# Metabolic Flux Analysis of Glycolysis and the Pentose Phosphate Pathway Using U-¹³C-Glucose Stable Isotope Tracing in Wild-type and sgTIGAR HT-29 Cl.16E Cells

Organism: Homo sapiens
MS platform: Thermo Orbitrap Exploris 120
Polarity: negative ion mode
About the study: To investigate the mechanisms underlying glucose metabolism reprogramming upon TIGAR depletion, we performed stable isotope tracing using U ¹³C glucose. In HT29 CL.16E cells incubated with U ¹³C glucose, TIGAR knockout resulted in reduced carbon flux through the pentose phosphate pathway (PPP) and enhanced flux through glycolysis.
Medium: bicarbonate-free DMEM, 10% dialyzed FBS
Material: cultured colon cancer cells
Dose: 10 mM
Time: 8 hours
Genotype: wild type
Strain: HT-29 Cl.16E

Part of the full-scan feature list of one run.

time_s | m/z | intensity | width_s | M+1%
247 | 558.9892 | 6.0e5 | 2 | -
247 | 596.9451 | 5.1e5 | 2 | -
247 | 440.0292 | 2.4e5 | 2 | -
247 | 105.0194 | 1.8e5 | 3 | -
247 | 77.0155 | 1.9e6 | 2 | -
247 | 433.9744 | 5.9e5 | 2 | -
247 | 537.0073 | 4.3e5 | 1 | -
247 | 221.9658 | 2.5e5 | 2 | -
247 | 574.9632 | 2.2e5 | 2 | -
247 | 743.9415 | 2.1e5 | 2 | -
248 | 134.8947 | 1.5e6 | 1 | -
248 | 75.0088 | 1.2e6 | 2 | 8
248 | 499.0513 | 6.1e5 | 1 | -
248 | 136.8917 | 5.3e5 | 1 | -
248 | 138.0400 | 5.1e5 | 2 | -
248 | 121.0328 | 4.4e5 | 3 | -
248 | 87.0452 | 3.4e5 | 2 | -
248 | 411.9925 | 2.9e5 | 2 | -
248 | 135.8948 | 2.7e5 | 1 | -
248 | 630.1207 | 2.6e5 | 1 | -
248 | 193.0822 | 2.3e5 | 2 | -
248 | 809.0185 | 2.2e5 | 1 | -
248 | 249.0220 | 1.8e6 | 1 | -
248 | 580.9712 | 7.2e5 | 2 | -
248 | 90.0552 | 6.8e5 | 2 | -
248 | 521.0332 | 6.2e5 | 2 | 19
248 | 396.0186 | 5.5e5 | 1 | -
248 | 116.9286 | 5.1e5 | 8 | -
248 | 543.0150 | 4.9e5 | 2 | -
248 | 89.0518 | 4.7e5 | 2 | -
248 | 117.0194 | 3.9e5 | 3 | -
248 | 374.0366 | 3.5e5 | 2 | -
248 | 133.0142 | 3.0e5 | 2 | -
248 | 253.1446 | 2.6e5 | 3 | -
248 | 251.0179 | 2.3e5 | 1 | -
248 | 505.1062 | 1.8e5 | 1 | -
248 | 179.0561 | 3.4e5 | 10 | -
249 | 125.0067 | 1.8e6 | 2 | -
249 | 286.0396 | 1.5e6 | 1 | -
249 | 418.0003 | 1.2e6 | 1 | 9
249 | 74.0247 | 1.1e6 | 2 | -
249 | 564.9968 | 1.1e6 | 1 | -
249 | 424.0549 | 9.9e5 | 1 | -
249 | 442.1328 | 8.5e5 | 1 | -
249 | 125.0044 | 8.1e5 | 1 | -
249 | 364.0916 | 7.0e5 | 1 | -
249 | 711.9932 | 4.0e5 | 1 | -
249 | 106.9808 | 3.6e5 | 2 | -
249 | 587.0258 | 3.5e5 | 2 | -
249 | 374.0937 | 3.2e5 | 1 | -
249 | 81.9531 | 2.6e5 | 1 | -
249 | 347.0747 | 2.5e5 | 1 | -
249 | 446.1463 | 2.1e5 | 1 | -
249 | 89.0244 | 1.6e6 | 7 | -
249 | 215.0393 | 1.2e6 | 1 | -
249 | 241.0914 | 1.0e6 | 1 | -
249 | 167.0654 | 9.1e5 | 1 | -
249 | 170.0429 | 8.6e5 | 1 | -
249 | 430.1095 | 6.3e5 | 1 | -
249 | 119.0169 | 6.0e5 | 1 | -
249 | 181.9659 | 5.8e5 | 1 | -
249 | 112.0516 | 1.1e6 | 2 | -
249 | 188.0206 | 2.5e5 | 1 | -
249 | 294.0684 | 1.8e6 | 1 | -
249 | 944.0380 | 1.7e6 | 1 | -
250 | 950.0923 | 1.9e6 | 1 | -
250 | 198.9755 | 1.6e6 | 6 | -
250 | 580.0591 | 1.0e6 | 1 | -
250 | 114.0561 | 6.9e5 | 5 | -
250 | 403.0001 | 6.4e5 | 2 | -
250 | 118.9695 | 1.6e6 | 7 | -
250 | 127.0013 | 1.3e6 | 6 | -
250 | 373.0105 | 1.2e6 | 13 | -
250 | 447.0348 | 8.7e5 | 1 | -
250 | 209.0044 | 7.4e5 | 2 | -
250 | 291.0074 | 1.7e6 | 6 | -
250 | 455.0134 | 1.2e6 | 5 | -
251 | 537.0167 | 1.7e6 | 11 | -
251 | 203.0740 | 1.6e6 | 3 | -
251 | 610.9879 | 1.4e6 | 6 | -
251 | 472.0370 | 1.1e6 | 11 | -
251 | 607.0372 | 1.0e6 | 11 | -
251 | 528.9846 | 1.7e6 | 4 | -
251 | 857.0814 | 9.6e5 | 2 | -
251 | 776.0806 | 6.1e5 | 2 | -
251 | 364.9787 | 1.9e6 | 3 | -
251 | 772.9967 | 1.8e6 | 3 | -
251 | 106.7838 | 1.7e6 | 10 | -
251 | 932.5286 | 9.0e5 | 2 | -
251 | 96.7569 | 6.7e5 | 3 | -
251 | 1014.5308 | 1.5e6 | 9 | -
251 | 937.0028 | 1.1e6 | 5 | -
251 | 88.6722 | 1.1e6 | 10 | -
252 | 124.0016 | 1.0e6 | 12 | -
252 | 552.0503 | 9.1e5 | 2 | -
252 | 288.0081 | 8.1e5 | 4 | -
252 | 783.0257 | 7.3e5 | 4 | -
252 | 855.0001 | 1.3e6 | 4 | -
252 | 390.0336 | 1.1e6 | 8 | -
252 | 76.2561 | 8.0e5 | 9 | -
252 | 137.7589 | 7.1e5 | 4 | -
252 | 117.2580 | 7.0e5 | 9 | -
252 | 1020.0836 | 1.1e6 | 4 | -
253 | 619.0194 | 1.7e6 | 7 | -
253 | 96.7570 | 8.0e5 | 5 | -
253 | 701.0226 | 1.4e6 | 6 | -
253 | 308.0307 | 7.1e5 | 4 | -
253 | 158.2599 | 5.3e5 | 9 | -
253 | 305.0400 | 1.0e6 | 2 | -
254 | 137.7590 | 6.7e5 | 4 | -
254 | 633.0692 | 1.9e6 | 4 | -
255 | 387.0132 | 1.7e6 | 7 | -
255 | 973.5292 | 1.6e6 | 4 | -
255 | 932.0265 | 1.9e6 | 5 | -
255 | 469.0508 | 1.3e6 | 5 | -
255 | 97.7837 | 6.1e5 | 4 | -
256 | 891.0249 | 1.5e6 | 5 | -
256 | 891.5264 | 8.0e5 | 4 | -
256 | 1045.0552 | 6.1e5 | 2 | -
256 | 633.0006 | 1.5e6 | 6 | -
256 | 932.5279 | 1.1e6 | 6 | -
256 | 143.0233 | 5.2e5 | 3 | -
256 | 822.0060 | 1.5e6 | 12 | -
256 | 714.9970 | 1.3e6 | 2 | -
256 | 800.0492 | 1.3e6 | 4 | -
257 | 551.0040 | 1.8e6 | 8 | -
257 | 305.0122 | 1.8e6 | 6 | -
257 | 854.9992 | 1.0e6 | 6 | -
257 | 308.0309 | 6.3e5 | 2 | -
257 | 387.0412 | 1.6e6 | 4 | -
257 | 455.0135 | 1.2e6 | 5 | -
257 | 99.0063 | 7.3e5 | 6 | -
257 | 365.0315 | 6.3e5 | 9 | -
257 | 388.0381 | 6.0e5 | 4 | -
258 | 904.0089 | 1.4e6 | 16 | -
258 | 633.0083 | 1.1e6 | 4 | -
258 | 145.9655 | 6.7e5 | 2 | -
258 | 82.0035 | 5.0e5 | 2 | -
258 | 1026.0101 | 1.0e6 | 8 | -
258 | 891.5269 | 7.3e5 | 2 | -
258 | 328.9844 | 6.7e5 | 4 | -
259 | 846.0401 | 1.8e6 | 2 | -
259 | 272.0186 | 1.7e6 | 2 | -
259 | 551.0593 | 1.4e6 | 4 | -
259 | 633.0682 | 1.0e6 | 1 | -
259 | 76.2561 | 6.5e5 | 3 | -
259 | 928.0426 | 9.3e5 | 2 | -
259 | 305.0349 | 1.9e6 | 5 | -
259 | 492.9903 | 1.8e6 | 10 | -
259 | 715.0793 | 1.1e6 | 4 | -
259 | 895.0182 | 1.0e6 | 11 | -
259 | 977.0213 | 5.4e5 | 2 | -
259 | 137.7589 | 5.2e5 | 3 | -
260 | 305.0141 | 1.4e6 | 2 | -
260 | 1015.0322 | 5.7e5 | 1 | -
260 | 269.7955 | 3.3e5 | 5 | -
260 | 591.0244 | 9.7e5 | 15 | -
260 | 650.0125 | 7.8e5 | 2 | -
260 | 1043.5518 | 7.1e5 | 5 | -
260 | 364.9787 | 6.8e5 | 2 | -
260 | 263.0125 | 6.8e5 | 7 | -
261 | 850.0235 | 1.3e6 | 3 | -
261 | 862.0036 | 1.1e6 | 6 | -
261 | 932.5277 | 9.7e5 | 1 | -
261 | 509.0216 | 1.8e6 | 11 | 19
261 | 427.0186 | 1.4e6 | 8 | -
261 | 485.0032 | 1.2e6 | 11 | -
261 | 143.9914 | 1.1e6 | 8 | -
261 | 96.7571 | 4.4e5 | 3 | -
261 | 345.0154 | 1.4e6 | 12 | -
262 | 732.0158 | 6.6e5 | 7 | -
262 | 387.0473 | 6.5e5 | 2 | -
262 | 91.2231 | 2.0e5 | 4 | -
262 | 410.9872 | 1.8e6 | 12 | 15
262 | 813.0152 | 1.4e6 | 13 | -
262 | 740.0030 | 1.0e6 | 6 | -
262 | 977.0212 | 6.0e5 | 7 | -
262 | 986.0116 | 1.5e6 | 9 | 33
262 | 447.0347 | 7.4e5 | 7 | -
262 | 985.5104 | 6.4e5 | 4 | -
262 | 554.0069 | 6.1e5 | 11 | -
262 | 173.0535 | 3.3e5 | 1 | -
263 | 780.0008 | 1.0e6 | 4 | -
263 | 472.0039 | 5.6e5 | 5 | -
263 | 575.9970 | 4.5e5 | 5 | -
263 | 915.4881 | 4.0e5 | 5 | -
263 | 944.0066 | 1.5e6 | 3 | -
263 | 305.0128 | 8.3e5 | 5 | -
263 | 903.5076 | 6.9e5 | 5 | -
263 | 341.1088 | 1.6e6 | 3 | -
263 | 944.5085 | 7.5e5 | 6 | -
263 | 862.5051 | 4.3e5 | 5 | -
263 | 1037.9905 | 3.5e5 | 6 | 82
263 | 780.5015 | 2.7e5 | 3 | -
263 | 109.4462 | 1.8e5 | 2 | -
263 | 403.0000 | 8.5e5 | 11 | -
263 | 891.5260 | 4.1e5 | 2 | -
263 | 854.9991 | 3.6e5 | 2 | -
263 | 933.0296 | 3.0e5 | 2 | -
263 | 463.0124 | 2.1e5 | 3 | -
